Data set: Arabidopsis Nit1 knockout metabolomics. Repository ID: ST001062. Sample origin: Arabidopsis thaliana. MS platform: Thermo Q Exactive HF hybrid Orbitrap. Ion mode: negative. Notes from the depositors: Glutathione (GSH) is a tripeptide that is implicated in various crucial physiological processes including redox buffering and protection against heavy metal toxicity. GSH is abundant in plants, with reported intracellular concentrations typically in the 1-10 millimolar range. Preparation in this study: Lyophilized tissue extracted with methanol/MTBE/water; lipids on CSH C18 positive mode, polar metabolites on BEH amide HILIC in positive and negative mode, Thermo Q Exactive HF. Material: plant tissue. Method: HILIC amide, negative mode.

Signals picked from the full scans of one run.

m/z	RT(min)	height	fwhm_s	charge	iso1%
133.0213	7.78	3.1e5	1	-	-
161.0446	7.79	3.0e6	5	1	7
205.0349	7.79	1.5e6	4	1	8
349.0890	7.79	4.9e5	2	-	-
119.0338	7.80	2.1e6	2	1	4
91.0024	7.80	1.9e6	19	-	-
392.0520	7.80	2.9e5	2	-	-
132.9840	7.80	5.7e5	8	-	-
91.0025	7.81	1.7e6	4	-	-
112.9845	7.81	8.2e5	13	-	-
252.0547	7.81	5.4e5	2	-	-
261.0729	7.81	3.5e5	2	-	-
287.0345	7.81	2.8e5	2	-	-
162.0221	7.82	3.2e5	2	-	-
119.0338	7.83	1.3e6	3	-	-
360.1150	7.83	4.4e5	3	1	11
343.1248	7.83	4.2e5	4	-	-
314.0885	7.83	3.9e5	3	1	12
297.1192	7.83	2.7e5	3	-	-
409.1354	7.83	2.7e5	4	1	18
193.0348	7.85	4.4e5	3	-	-
173.0084	7.87	8.2e5	2	-	-
133.0493	7.87	6.1e5	3	-	-
174.0400	7.88	1.4e6	4	1	9
523.1423	7.88	4.2e5	3	1	22
594.1686	7.88	4.0e5	2	1	23
353.0993	7.88	3.5e5	2	1	20
506.1520	7.88	3.8e5	3	1	30
175.0604	7.89	1.2e6	5	1	8
337.0779	7.89	7.8e5	2	1	13
133.0493	7.89	7.2e5	2	-	-
281.0880	7.89	2.9e5	2	-	-
245.1143	7.89	2.7e5	2	-	-
486.1584	7.90	2.8e5	3	1	19
155.0453	7.91	2.9e5	2	-	-
220.0072	7.92	2.7e5	12	-	-
61.9870	7.93	3.8e6	4	-	-
144.0293	7.93	5.8e5	5	-	-
159.0766	7.94	9.7e5	3	-	-
89.0233	7.94	9.3e5	3	-	-
130.0497	7.94	3.5e5	2	-	-
88.0393	7.94	2.8e5	2	-	-
252.0548	7.95	5.9e5	3	1	9
132.5920	7.96	2.7e5	3	-	-
133.4361	7.96	2.6e5	3	-	-
130.0499	7.97	2.5e6	2	1	7
163.0603	7.97	2.5e6	3	1	6
89.0231	7.97	2.1e6	5	-	-
71.0125	7.97	1.8e6	4	1	4
146.9649	7.97	1.5e6	5	-	-
174.0400	7.97	1.3e6	3	1	6
193.0711	7.97	9.6e5	8	-	-
294.0446	7.97	8.1e5	8	-	-
105.0181	7.97	7.8e5	5	-	-
91.0580	7.97	7.5e5	3	-	-
72.9917	7.97	6.2e5	4	-	-
227.9969	7.97	4.7e5	2	-	-
117.0181	7.97	4.0e5	4	-	-
277.0543	7.97	3.5e5	7	-	-
88.0391	7.98	3.2e6	3	1	4
287.0523	7.98	2.5e6	2	1	13
207.0506	7.98	2.4e6	4	1	8
128.0342	7.98	1.9e6	6	-	-
179.0012	7.98	1.6e6	8	-	-
237.0436	7.98	8.7e5	3	1	4
129.0183	7.98	8.6e5	7	-	-
111.0188	7.98	8.4e5	2	-	-
419.1410	7.98	7.2e5	3	1	15
239.0592	7.98	6.8e5	3	-	-
188.0558	7.98	5.9e5	3	-	-
113.0232	7.98	4.0e5	15	-	-
85.0281	7.98	3.6e5	3	-	-
345.1039	7.98	3.5e5	3	-	-
417.0795	7.98	3.1e5	2	-	-
215.1146	7.98	2.8e5	2	-	-
305.0450	7.98	3.1e6	3	1	13
366.0679	7.98	1.3e6	2	-	-
225.0038	7.98	1.0e6	3	-	-
371.0597	7.98	4.4e5	2	-	-
245.0302	7.98	3.2e5	3	-	-
308.9922	7.98	2.9e5	3	-	-
385.0448	7.98	2.6e5	2	-	-
160.0607	8.00	6.9e5	2	-	-
367.1065	8.00	2.8e5	2	-	-
215.0229	8.00	2.6e5	2	-	-
131.0452	8.01	2.5e5	2	-	-
128.0342	8.01	1.7e6	6	-	-
146.0812	8.04	9.8e5	1	-	-
112.9845	8.04	7.1e5	5	-	-
110.9839	8.04	2.7e5	2	-	-
329.1092	8.05	3.8e6	2	1	10
346.0993	8.05	3.2e6	3	1	10
283.1036	8.05	2.9e6	2	1	9
493.1780	8.05	1.1e6	2	1	20
341.0912	8.05	5.4e5	2	-	-
159.0766	8.05	5.3e5	3	-	-
88.0391	8.05	4.6e5	7	-	-
319.0803	8.05	3.9e5	2	-	-
251.0773	8.05	3.8e5	2	-	-
475.1307	8.05	2.5e5	3	-	-
210.0074	8.06	3.9e6	2	1	5
395.0961	8.06	1.7e6	3	1	13
78.9577	8.06	9.2e5	2	-	-
449.1515	8.06	5.2e5	5	1	36
183.9736	8.06	3.0e5	2	-	-
302.0731	8.07	1.7e6	3	-	-
239.0771	8.07	1.2e6	3	1	8
351.0700	8.08	1.3e6	3	1	11
310.0571	8.08	7.8e5	3	1	14
78.9577	8.11	1.6e6	4	-	-
129.0183	8.11	1.1e6	5	1	5
225.0038	8.11	1.1e6	8	-	-
222.9776	8.11	7.6e5	4	-	-
250.0391	8.11	5.2e5	5	1	19
233.0776	8.11	5.1e5	2	-	-
278.0518	8.11	4.5e5	3	-	-
407.0962	8.11	4.1e5	4	1	14
244.9597	8.11	3.8e5	5	-	-
255.0003	8.11	3.6e5	7	-	-
99.0075	8.11	2.6e5	8	-	-
234.0440	8.11	2.6e5	2	-	-
224.0315	8.11	2.5e5	10	-	-
356.9526	8.11	2.5e5	3	-	-
195.9623	8.12	5.4e5	6	-	-
193.0349	8.12	4.8e5	4	-	-
252.0256	8.12	4.0e5	4	-	-
389.1304	8.12	3.8e5	5	-	-
291.0482	8.12	3.3e5	5	-	-
253.0389	8.12	2.6e5	7	-	-
173.0924	8.12	3.0e6	3	1	8
295.1035	8.12	2.4e6	3	1	11
133.0414	8.12	1.0e6	3	-	-
267.0546	8.12	2.9e5	6	-	-
189.0035	8.12	2.5e5	3	-	-
209.0755	8.12	2.4e5	3	-	-
91.0025	8.13	1.5e6	4	-	-
259.0913	8.13	8.2e5	3	-	-
132.9842	8.13	6.8e5	5	1	5
72.9917	8.13	6.1e5	4	-	-
204.0872	8.13	5.5e5	3	-	-
230.0433	8.13	5.5e5	3	-	-
72.0078	8.13	4.2e5	3	-	-
213.0780	8.13	3.9e5	8	-	-
203.0280	8.13	3.5e5	6	-	-
275.0654	8.13	3.5e5	3	-	-
74.0234	8.14	3.3e6	3	1	1
133.0405	8.14	1.1e6	4	-	-
320.0543	8.14	6.7e5	3	-	-
223.0280	8.15	3.6e6	8	-	-
160.0243	8.15	1.7e6	2	-	-
235.0458	8.15	1.5e6	6	1	11
215.0228	8.15	9.6e5	2	-	-
133.0073	8.15	9.0e5	4	-	-
370.0993	8.15	8.5e5	2	-	-
160.0606	8.15	8.3e5	2	-	-
306.0489	8.15	7.4e5	5	-	-
265.0388	8.15	7.2e5	4	-	-
202.0353	8.15	6.9e5	6	-	-
321.0587	8.15	6.4e5	4	-	-
304.0343	8.15	4.9e5	2	1	19
186.0377	8.15	4.1e5	6	-	-
375.1147	8.15	4.0e5	6	-	-
203.1034	8.15	3.7e5	2	-	-
272.0182	8.15	3.6e5	2	-	-
111.0076	8.15	3.6e5	6	-	-
326.0730	8.15	3.5e5	2	-	-
204.0509	8.15	3.3e5	2	-	-
395.1196	8.15	3.2e5	3	-	-
103.0025	8.15	2.7e5	5	-	-
351.1299	8.15	2.6e5	4	-	-
88.9868	8.15	2.6e5	7	-	-
345.1039	8.15	2.5e5	7	-	-
128.0342	8.15	2.0e6	8	-	-
286.0570	8.15	5.3e5	2	-	-
269.0703	8.15	4.9e5	6	-	-
205.0350	8.15	4.0e5	3	-	-
332.0837	8.15	3.6e5	3	-	-
319.0308	8.15	3.4e5	4	-	-
568.0844	8.15	2.8e5	2	-	-
101.0232	8.16	1.7e6	5	1	5
138.9696	8.17	2.2e6	2	-	-
94.9796	8.17	3.6e5	2	-	-
146.9649	8.18	8.4e5	7	-	-
243.0622	8.18	6.7e5	6	1	11
217.9915	8.19	7.4e5	6	-	-
112.9844	8.19	5.2e5	3	-	-
265.0566	8.19	2.8e5	3	-	-
231.0984	8.21	1.2e6	2	1	10
110.9841	8.21	7.6e5	5	-	-
245.0302	8.21	2.8e5	3	-	-
132.0656	8.22	3.1e6	3	1	6
210.0073	8.22	2.7e6	2	1	5
91.0025	8.22	1.7e6	2	-	-
124.0062	8.22	1.5e6	2	-	-
166.0171	8.22	1.2e6	2	1	4
375.0907	8.22	6.7e5	5	-	-
312.0952	8.23	3.5e6	5	1	12
128.0344	8.23	1.4e6	2	-	-
160.0606	8.23	1.3e6	3	1	7
344.0402	8.23	3.1e5	3	-	-
91.0024	8.24	1.9e6	7	-	-
224.0773	8.24	8.9e5	5	-	-
300.0726	8.24	8.6e5	2	1	19
188.0558	8.24	6.8e5	5	1	9
256.0827	8.24	6.4e5	3	1	12
271.0686	8.24	5.1e5	3	-	-
122.0236	8.24	3.0e5	3	-	-
335.0259	8.24	2.7e5	11	-	-
255.0544	8.26	2.2e6	3	1	9
402.0891	8.26	1.8e6	2	1	14
89.0231	8.26	1.8e6	3	1	4
207.0506	8.26	1.7e6	3	-	-
146.9649	8.26	1.6e6	3	-	-
210.0696	8.26	1.6e6	3	1	20
163.0603	8.26	1.5e6	2	1	3
71.0125	8.26	1.4e6	4	-	-
290.0883	8.26	1.1e6	4	1	17
237.0436	8.26	9.5e5	3	1	9
129.0183	8.26	9.3e5	7	-	-
112.9844	8.26	6.9e5	8	-	-
353.0364	8.26	6.5e5	7	-	-
254.0154	8.26	5.4e5	4	-	-
72.9917	8.26	5.4e5	4	-	-
291.0472	8.26	4.7e5	5	-	-
175.0604	8.26	4.3e5	7	-	-
174.0400	8.26	3.8e5	3	-	-
113.0232	8.26	3.4e5	17	-	-
339.0934	8.26	3.3e5	3	-	-
220.0459	8.26	2.7e5	2	-	-
308.9922	8.26	2.7e5	3	-	-
250.0181	8.26	2.5e5	8	-	-
96.9683	8.26	2.5e5	3	-	-
74.0234	8.27	2.7e6	3	-	-
193.0348	8.27	1.7e6	3	1	7
131.0340	8.27	6.9e5	4	-	-
321.0829	8.27	5.9e5	6	-	-
233.0234	8.27	3.6e5	2	-	-
376.1097	8.27	3.5e5	2	-	-
248.9218	8.27	3.4e5	3	-	-
236.0887	8.27	3.2e5	2	-	-
258.0707	8.27	2.9e5	2	-	-
241.0804	8.27	2.6e5	2	-	-
154.9976	8.27	2.6e5	6	-	-
187.9411	8.29	1.6e6	10	-	-
89.0233	8.29	1.2e6	4	-	-
515.2096	8.29	1.1e6	2	-	-
245.1142	8.29	3.8e5	2	-	-
220.0645	8.29	3.3e5	3	-	-
533.1364	8.29	1.2e6	6	1	19
453.1018	8.29	1.0e6	5	-	-
455.1022	8.29	6.8e5	6	-	-
311.0445	8.29	4.1e5	2	-	-
654.2121	8.29	3.5e5	2	-	-
607.1750	8.29	2.9e5	2	-	-
562.1815	8.29	2.9e5	1	-	-
471.0761	8.29	2.5e5	5	-	-
515.1619	8.30	3.5e5	3	-	-
505.1779	8.31	3.2e5	3	-	-
551.1835	8.32	3.7e6	4	1	22
377.0857	8.32	3.6e6	5	1	14
491.1621	8.32	2.4e6	3	1	20
477.1482	8.32	2.3e6	3	1	21
96.7783	8.32	1.7e6	3	-	-
521.1725	8.32	1.7e6	4	1	16
281.0879	8.32	9.0e5	3	-	-
96.7803	8.32	8.8e5	3	-	-
101.0259	8.32	8.5e5	3	-	-
85.2769	8.32	6.2e5	3	-	-
232.9310	8.32	6.0e5	9	1	18
729.2317	8.32	5.6e5	3	-	-
623.2045	8.32	4.2e5	2	-	-
101.0279	8.32	4.2e5	4	-	-
460.1673	8.32	3.9e5	3	-	-
85.2786	8.32	3.2e5	3	-	-
75.9144	8.32	2.9e5	3	-	-
128.0342	8.33	1.8e6	4	-	-
549.1679	8.33	6.5e5	4	-	-
663.2001	8.33	5.0e5	4	1	31
431.1043	8.33	4.2e5	5	-	-
229.9370	8.33	3.1e5	8	-	-
502.1781	8.33	1.1e6	2	-	-
311.0986	8.33	7.1e5	3	-	-
160.0606	8.34	1.7e6	3	1	7
588.1554	8.34	6.3e5	3	1	24
439.0862	8.34	2.7e5	5	-	-
101.0235	8.35	8.2e5	2	1	8
345.0829	8.36	1.2e6	2	1	16
192.0693	8.36	3.8e5	3	-	-
385.0991	8.36	3.5e5	3	1	13
731.1906	8.36	3.3e5	2	1	25
389.0731	8.36	2.6e5	2	-	-
226.0388	8.37	7.6e5	3	1	8
174.0400	8.38	6.3e5	2	-	-
112.9844	8.38	5.6e5	6	-	-
359.1198	8.39	3.0e6	3	1	14
91.0024	8.39	1.8e6	32	-	-
538.1782	8.39	8.3e5	2	1	21
479.1621	8.39	7.0e5	3	1	17
447.1358	8.39	6.5e5	3	1	19
349.0908	8.39	4.9e5	2	-	-
133.0422	8.39	4.1e5	2	-	-
523.1887	8.39	3.8e5	2	1	26
505.1417	8.39	3.6e5	3	-	-
129.0182	8.40	6.6e5	2	-	-
503.2099	8.40	6.2e5	2	1	27
531.2049	8.40	6.0e5	3	1	20
274.0658	8.40	5.5e5	3	1	5
252.0837	8.40	3.9e5	4	1	5
171.0766	8.40	3.4e5	3	-	-
146.9649	8.43	1.2e6	5	-	-
217.9914	8.43	5.3e5	3	-	-
164.0378	8.43	4.7e5	3	-	-
250.0180	8.43	2.9e5	4	-	-
203.1032	8.43	6.7e5	3	1	10
300.0572	8.43	5.9e5	2	-	-
247.0935	8.43	3.6e5	5	-	-
374.0942	8.43	3.4e5	2	-	-
237.0614	8.44	2.6e6	3	1	9
230.0392	8.44	5.4e5	2	-	-
587.1607	8.44	4.5e5	2	-	-
202.0352	8.45	3.4e5	4	-	-
135.0288	8.46	3.9e6	5	-	-
237.0437	8.46	1.4e6	4	-	-
502.1462	8.46	7.6e5	3	-	-
180.0587	8.46	6.2e5	4	-	-
491.0941	8.46	6.1e5	2	-	-
152.9947	8.46	5.6e5	2	-	-
164.0707	8.46	5.4e5	2	-	-
175.0603	8.46	3.8e5	4	-	-
457.1676	8.46	3.0e5	3	-	-
110.9840	8.46	2.7e5	3	-	-
61.2604	8.47	1.7e6	2	-	-
71.0124	8.47	1.5e6	4	-	-
145.5420	8.47	9.6e5	2	-	-
144.5819	8.47	9.0e5	2	-	-
61.2614	8.47	8.1e5	3	-	-
78.9578	8.47	7.5e5	2	-	-
142.9500	8.47	7.3e5	3	-	-
459.1839	8.47	6.9e5	3	-	-
147.2181	8.47	6.9e5	3	-	-
208.0572	8.47	6.8e5	3	-	-
213.0488	8.47	6.7e5	5	-	-
659.2686	8.47	6.6e5	2	-	-
173.0084	8.47	5.1e5	3	-	-
171.0055	8.47	4.1e5	1	-	-
109.0395	8.47	2.1e6	3	-	-
313.1133	8.47	2.1e6	4	1	16
242.0798	8.47	1.8e6	3	1	6
101.0708	8.47	1.6e6	3	-	-
125.0345	8.47	1.2e6	3	-	-
487.1785	8.47	1.0e6	4	-	-
104.0340	8.48	1.9e6	1	-	-
230.0126	8.48	7.8e5	2	-	-
149.0860	8.48	4.2e5	3	-	-
84.0442	8.48	4.2e5	4	-	-
194.0486	8.48	4.0e5	3	-	-
116.0341	8.49	2.1e6	2	-	-
245.0339	8.49	1.9e6	2	-	-
98.0235	8.49	1.0e6	3	-	-
319.0911	8.49	8.8e5	2	-	-
329.0870	8.49	5.9e5	4	-	-
190.0350	8.50	2.9e6	3	-	-
84.2691	8.50	1.3e6	2	-	-
84.2707	8.50	5.6e5	3	-	-
432.1501	8.51	7.6e5	3	-	-
187.0718	8.52	2.6e6	4	-	-
115.0136	8.52	1.5e6	1	-	-
366.0903	8.52	1.5e6	3	-	-
225.0037	8.52	6.8e5	6	-	-
232.9793	8.52	6.6e5	2	-	-
72.0077	8.52	4.2e6	1	-	-
421.0980	8.52	8.0e5	3	1	20
233.0301	8.52	4.6e5	3	-	-
417.0670	8.52	3.3e5	2	-	-
373.0839	8.53	1.8e6	3	-	-
341.0951	8.53	1.2e6	3	-	-
367.0742	8.53	6.8e5	2	-	-
389.0580	8.53	5.2e5	3	-	-
291.0360	8.53	3.8e5	4	-	-
274.9729	8.53	3.8e5	2	-	-
549.1381	8.53	3.3e5	3	-	-
115.0137	8.54	4.2e6	2	-	-
129.0183	8.54	2.2e6	4	-	-
275.0411	8.54	1.9e6	5	1	12
158.0198	8.54	1.9e6	2	-	-
176.0435	8.54	1.8e6	2	1	5
221.0299	8.54	1.6e6	4	-	-
235.0458	8.54	1.4e6	4	-	-
385.1216	8.54	1.3e6	3	-	-
132.9843	8.54	1.1e6	2	-	-
462.0414	8.54	1.1e6	2	2	33
291.0696	8.54	9.8e5	2	-	-
75.0074	8.54	9.5e5	3	-	-
180.0587	8.54	8.7e5	8	-	-
87.7752	8.54	8.5e5	2	-	-
168.9900	8.54	8.4e5	2	-	-
345.0455	8.54	7.6e5	3	-	-
133.0373	8.54	6.5e5	3	-	-
319.0309	8.54	5.9e5	5	-	-
188.0558	8.54	5.6e5	9	-	-
